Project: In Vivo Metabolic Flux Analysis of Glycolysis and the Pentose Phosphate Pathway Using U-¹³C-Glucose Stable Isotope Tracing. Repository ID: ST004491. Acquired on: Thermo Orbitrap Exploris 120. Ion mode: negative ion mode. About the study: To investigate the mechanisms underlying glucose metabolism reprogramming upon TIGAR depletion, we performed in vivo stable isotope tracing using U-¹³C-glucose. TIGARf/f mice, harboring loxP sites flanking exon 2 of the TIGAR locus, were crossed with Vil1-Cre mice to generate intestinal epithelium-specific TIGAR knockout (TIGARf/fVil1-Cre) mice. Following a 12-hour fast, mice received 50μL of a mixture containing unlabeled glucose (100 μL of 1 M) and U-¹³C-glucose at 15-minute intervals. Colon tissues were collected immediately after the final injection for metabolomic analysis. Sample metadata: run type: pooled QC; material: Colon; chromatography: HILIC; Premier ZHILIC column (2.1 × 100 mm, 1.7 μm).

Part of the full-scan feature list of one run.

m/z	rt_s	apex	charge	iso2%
660.883	373	3.6e5	1	-
274.872	373	2.2e5	-	-
445.015	373	2.1e5	-	-
229.047	373	2.1e5	-	-
400.049	373	1.9e5	-	-
241.059	373	1.3e6	1	9
480.093	373	3.1e5	1	-
584.888	373	2.3e5	1	-
160.038	374	3.0e5	-	-
257.078	374	2.1e5	-	-
120.032	374	1.7e6	-	-
145.027	374	3.2e5	-	-
161.022	374	2.5e5	-	-
96.020	374	2.1e5	-	-
135.042	374	2.1e5	-	-
84.991	374	2.0e5	-	-
226.942	375	4.3e5	-	-
117.929	375	2.7e5	-	-
303.083	375	2.7e5	-	-
284.911	375	6.0e5	1	-
621.037	375	3.3e5	1	-
317.099	376	1.7e6	1	-
96.960	376	3.8e5	-	-
402.081	376	3.2e5	1	-
417.024	376	2.8e5	1	-
114.934	376	1.8e5	-	-
336.016	376	5.6e5	1	-
195.906	377	6.2e5	-	-
134.895	377	4.8e5	-	-
272.883	377	2.9e5	-	-
254.991	377	2.8e5	-	-
134.047	377	7.6e5	-	-
192.911	377	2.2e5	-	-
388.993	378	1.2e6	1	4
236.971	378	9.4e5	-	-
168.030	378	5.4e5	1	-
229.046	378	3.3e5	-	-
132.030	378	3.1e5	-	-
160.038	378	2.7e5	-	-
155.046	378	2.7e5	-	-
145.027	378	2.6e5	-	-
227.067	378	2.4e5	-	-
98.949	378	2.3e5	-	-
161.022	378	2.0e5	-	-
213.908	378	1.8e5	-	-
118.016	378	1.8e5	-	-
190.986	378	1.8e5	-	-
338.066	378	4.8e5	1	-
386.033	378	3.3e5	1	-
285.073	378	2.9e5	-	-
117.929	378	3.8e5	-	-
176.895	378	2.5e5	-	-
518.950	379	2.2e5	1	-
196.904	379	2.1e5	-	-
161.022	380	2.3e5	-	-
145.027	380	2.2e5	-	-
135.042	380	2.0e5	-	-
261.073	382	5.7e5	1	-
89.024	382	9.0e5	-	-
388.065	382	6.4e5	1	-
85.029	383	5.8e5	-	-
145.027	383	2.8e5	-	-
161.022	383	2.5e5	-	-
451.007	383	2.5e5	-	-
120.031	383	1.6e6	1	-
93.021	383	8.0e5	-	-
84.991	383	2.6e5	-	-
135.042	383	2.5e5	-	-
160.038	383	2.4e5	-	-
96.020	383	2.3e5	-	-
80.002	383	2.0e5	-	-
119.024	383	1.9e5	-	-
133.027	383	1.8e5	-	-
859.007	383	3.0e5	1	18
307.958	383	2.3e5	-	-
363.878	383	2.3e5	-	-
193.024	384	4.4e5	-	-
203.947	384	4.2e5	-	-
82.453	384	2.6e5	-	-
764.050	384	2.4e5	1	-
87.009	384	1.2e6	-	-
96.970	384	5.4e5	-	-
191.030	384	2.1e5	-	-
85.029	385	7.0e5	1	-
130.999	385	3.4e5	-	-
640.974	385	3.3e5	2	-
248.935	385	2.2e5	-	-
652.171	385	1.8e5	-	-
202.950	385	5.3e5	1	44
191.031	385	2.3e5	-	-
184.955	386	5.5e5	-	-
140.965	386	3.5e5	1	-
145.027	386	3.1e5	-	-
160.038	386	2.7e5	-	-
118.016	386	2.5e5	-	-
191.011	386	2.3e5	-	-
402.995	386	1.7e6	1	-
251.962	386	9.2e5	2	-
538.881	386	9.1e5	2	-
269.436	386	9.1e5	2	-
598.902	386	9.1e5	-	-
522.405	386	7.5e5	2	-
392.903	386	7.0e5	2	-
459.912	386	6.5e5	1	-
427.851	386	5.7e5	1	-
246.939	386	5.0e5	-	-
268.937	386	3.8e5	-	-
493.946	386	3.8e5	1	-
504.931	386	3.0e5	1	-
540.379	386	2.8e5	1	-
561.861	386	2.8e5	1	-
426.854	386	1.9e5	-	-
410.915	386	1.8e5	-	-
111.020	387	1.4e6	1	-
599.900	387	8.6e5	1	12
511.420	387	4.6e5	2	-
458.914	387	3.5e5	-	-
294.993	387	2.9e5	-	-
393.907	387	2.6e5	2	-
637.856	387	2.2e5	1	-
510.921	387	2.0e5	-	-
550.867	387	1.9e5	2	-
323.029	388	2.0e5	-	-
428.967	388	1.8e5	-	-
120.032	388	1.6e6	-	-
96.970	388	5.3e5	-	-
145.027	388	3.2e5	-	-
446.442	388	2.7e5	2	-
96.020	388	2.5e5	-	-
135.042	388	2.0e5	-	-
716.885	388	2.0e5	-	-
84.991	388	1.9e5	-	-
119.024	388	1.8e5	-	-
273.038	388	4.2e5	-	-
452.930	388	3.9e5	1	-
160.038	388	2.9e5	-	-
161.022	388	2.8e5	-	-
146.035	388	1.9e5	-	-
133.027	388	1.8e5	-	-
80.002	388	1.8e5	-	-
374.986	389	4.4e5	-	-
707.016	389	4.0e5	1	-
640.140	389	2.6e5	1	-
390.960	389	2.6e5	-	-
216.854	389	1.3e6	-	-
469.943	389	2.0e5	1	-
409.922	389	1.9e5	-	-
96.970	390	5.5e5	-	-
78.959	391	1.8e6	-	-
273.002	391	3.1e5	-	-
217.854	391	3.1e5	-	-
145.027	391	2.5e5	-	-
161.022	391	2.4e5	-	-
160.038	391	2.4e5	-	-
240.871	391	2.4e5	-	-
135.042	391	2.0e5	-	-
80.002	391	1.9e5	-	-
325.520	392	1.0e6	2	-
166.975	393	1.2e6	1	-
652.046	393	1.1e6	1	6
226.942	393	8.9e5	-	-
196.895	393	8.2e5	-	-
266.900	393	6.1e5	1	-
178.884	393	5.9e5	-	-
156.936	393	4.7e5	-	-
96.970	393	4.2e5	-	-
148.964	393	3.5e5	-	-
244.952	393	2.5e5	-	-
498.935	393	8.9e5	1	-
497.937	393	5.1e5	-	-
160.038	393	3.4e5	-	-
135.042	393	2.3e5	-	-
84.991	393	2.0e5	-	-
120.032	394	1.5e6	-	-
254.982	394	6.7e5	-	-
145.027	394	3.1e5	-	-
161.022	394	2.7e5	-	-
96.020	394	1.9e5	-	-
784.003	395	1.9e5	-	-
275.017	395	4.4e5	-	-
696.022	395	3.5e5	2	-
679.053	395	2.9e5	-	-
785.002	395	2.6e5	1	-
705.020	395	1.9e5	-	-
89.024	396	1.1e6	-	-
689.045	396	3.1e5	-	-
706.019	396	2.1e5	-	-
678.553	396	2.1e5	-	-
1002.099	396	3.9e5	2	-
554.123	396	2.3e5	-	-
1004.097	396	2.1e5	2	-
1013.589	396	1.9e5	-	-
668.563	397	1.0e6	1	14
633.127	397	8.6e5	-	-
74.230	397	3.1e5	-	-
650.097	397	2.8e5	-	-
1001.599	397	1.8e5	-	-
115.004	397	8.2e5	-	-
88.040	397	2.9e5	-	-
144.032	397	2.4e5	-	-
128.035	397	1.3e6	1	-
667.564	397	1.1e6	-	-
335.025	397	5.9e5	1	-
974.139	397	4.0e5	-	-
147.030	397	3.8e5	-	-
169.062	397	3.8e5	-	-
287.994	397	3.0e5	-	-
712.071	397	2.3e5	1	-
264.926	397	2.2e5	-	-
134.018	397	2.0e5	-	-
129.019	398	1.3e6	1	-
286.050	398	1.3e6	1	-
203.050	398	9.3e5	1	-
205.035	398	8.3e5	1	-
296.063	398	6.6e5	-	-
203.082	398	2.5e5	-	-
101.024	398	1.7e5	-	-
87.009	398	1.8e6	1	-
93.021	398	1.5e6	-	-
306.067	398	1.4e6	2	-
338.049	398	1.3e6	1	10
85.029	398	1.0e6	-	-
130.999	398	4.8e5	-	-
84.991	398	4.2e5	-	-
161.022	398	3.9e5	-	-
135.042	398	3.9e5	-	-
96.020	398	3.8e5	-	-
306.056	398	3.5e5	-	-
165.040	398	2.8e5	-	-
973.139	398	2.8e5	2	-
651.093	398	2.8e5	-	-
119.024	398	2.6e5	-	-
673.056	398	2.5e5	-	-
71.014	398	2.5e5	-	-
117.021	398	2.5e5	-	-
359.980	398	2.4e5	-	-
268.507	398	2.1e5	-	-
100.004	398	2.1e5	-	-
104.013	398	2.0e5	-	-
108.032	398	2.0e5	-	-
92.013	398	1.9e5	-	-
74.341	398	1.8e5	-	-
187.025	398	1.8e5	-	-
361.996	399	1.7e6	-	-
363.991	399	7.4e5	-	-
254.078	399	7.4e5	1	-
145.027	399	5.6e5	-	-
74.119	399	4.7e5	-	-
538.022	399	4.5e5	1	37
160.038	399	4.3e5	-	-
143.046	399	4.2e5	-	-
232.954	399	3.8e5	-	-
121.016	399	3.5e5	-	-
146.035	399	3.4e5	-	-
80.002	399	3.1e5	-	-
133.027	399	3.0e5	-	-
403.985	399	2.4e5	-	-
210.088	399	2.0e5	-	-
410.564	399	1.8e5	-	-
402.995	399	1.7e6	1	-
649.100	399	4.7e5	-	-
711.070	399	4.6e5	-	-
323.028	399	3.1e5	-	-
1003.097	399	2.8e5	2	-
394.966	399	2.5e5	-	-
296.565	399	2.4e5	-	-
634.129	399	2.2e5	-	-
650.593	399	1.9e5	-	-
439.081	399	1.7e5	-	-
203.087	399	1.5e6	-	-
112.013	399	9.9e5	1	-
201.071	399	9.3e5	-	-
302.052	399	3.9e5	-	-
672.060	399	3.3e5	-	-
974.639	399	3.2e5	2	-
240.051	399	2.3e5	-	-
203.074	399	2.1e5	-	-
1005.097	399	2.0e5	-	-
197.057	399	2.0e5	-	-
290.968	400	2.9e5	-	-
191.032	400	2.3e5	-	-
154.999	400	2.3e5	-	-
690.044	400	3.6e5	-	-
635.945	400	2.6e5	1	-
679.052	400	2.4e5	2	-
601.009	400	1.8e5	-	-
112.052	401	7.3e5	-	-
696.022	401	3.5e5	2	-
691.044	401	2.7e5	-	-
784.003	401	1.8e5	-	-
785.002	401	2.5e5	1	15
707.015	401	2.1e5	1	-
117.929	404	5.1e5	-	-
230.151	407	2.8e5	1	-
78.959	408	2.6e5	-	-
411.935	410	1.9e5	-	-
96.970	418	2.3e5	-	-
118.927	418	1.9e5	-	-
141.017	418	7.3e5	-	-
173.104	418	7.1e5	1	-
289.045	418	1.8e5	-	-
290.043	418	2.7e5	-	-
89.024	419	7.4e5	-	-
131.083	419	3.5e5	-	-
134.047	422	3.3e5	-	-
78.959	425	3.7e5	-	-
114.934	425	3.3e5	-	-
98.949	425	2.1e5	-	-
268.944	426	2.3e5	-	-
78.959	426	3.6e5	-	-
481.977	427	4.1e5	1	-
538.895	427	3.2e5	-	-
120.032	428	3.6e5	-	-
120.032	430	1.3e6	1	-
238.870	430	1.1e6	-	-
236.870	430	6.6e5	-	-
93.021	430	6.5e5	-	-
145.027	430	2.8e5	-	-
160.893	430	2.4e5	-	-
160.038	430	2.3e5	-	-
135.042	430	1.9e5	-	-
161.022	430	1.9e5	-	-
234.872	431	9.9e5	-	-
239.871	431	6.8e5	-	-
242.873	431	6.6e5	-	-
162.893	431	4.3e5	-	-
159.894	431	2.4e5	-	-
240.871	431	1.6e6	-	-
237.871	431	1.0e6	-	-
338.795	431	2.2e5	-	-
156.895	431	2.2e5	-	-
337.796	432	2.0e5	-	-
370.923	432	3.5e5	-	-
340.796	432	2.8e5	-	-
238.969	434	2.6e5	-	-
161.022	436	2.5e5	-	-
145.027	436	2.3e5	-	-
160.038	436	2.0e5	-	-
98.949	437	2.6e5	-	-
112.052	439	5.4e5	-	-
117.929	440	8.9e5	-	-
99.926	440	1.8e5	-	-
272.883	441	4.7e5	-	-
120.032	442	1.2e6	1	-
195.906	442	1.2e6	-	-
93.021	442	6.9e5	-	-
145.027	442	2.7e5	-	-
161.022	442	2.4e5	-	-
160.038	442	2.3e5	-	-
133.027	442	2.0e5	-	-
135.042	442	1.8e5	-	-
192.911	442	4.4e5	-	-
145.098	443	1.2e6	1	-
176.895	443	5.1e5	-	-
322.058	443	6.5e5	-	-
321.060	443	2.8e5	-	-
98.949	443	2.7e5	-	-
114.934	444	3.8e5	-	-
236.953	444	2.9e5	-	-
236.977	444	2.8e5	-	-
262.037	445	2.2e5	-	-
261.039	445	2.6e5	-	-
265.148	446	7.3e5	-	-
117.929	447	9.4e5	-	-
196.903	447	3.9e5	-	-
114.934	449	4.7e5	-	-
118.927	449	2.7e5	-	-
304.979	449	2.5e5	-	-
117.929	451	9.3e5	-	-
120.032	452	3.8e5	-	-
369.925	452	3.3e5	-	-
134.047	452	2.7e5	-	-
190.986	455	2.9e5	-	-
99.926	456	1.7e5	-	-
73.029	457	1.8e5	-	-
191.984	458	6.8e5	-	-
141.017	459	8.2e5	-	-
218.958	459	2.8e5	-	-
236.971	460	1.5e6	1	-
112.052	461	5.7e5	-	-
134.047	462	3.0e5	-	-
89.024	464	5.6e5	-	-
120.032	465	4.1e5	-	-
98.949	467	2.7e5	-	-
117.929	470	8.6e5	-	-
211.929	470	2.1e5	-	-
120.032	471	3.4e5	-	-
78.959	471	2.5e5	-	-
117.929	473	8.6e5	-	-
118.927	474	2.4e5	-	-
120.032	475	4.1e5	-	-
498.935	475	2.4e5	1	-
98.949	476	2.7e5	-	-
141.017	476	7.0e5	-	-
447.902	476	1.9e5	-	-
578.901	478	4.0e5	1	-
98.949	479	2.7e5	-	-
78.959	479	2.8e5	-	-
577.903	480	2.1e5	-	-
120.032	482	3.7e5	-	-
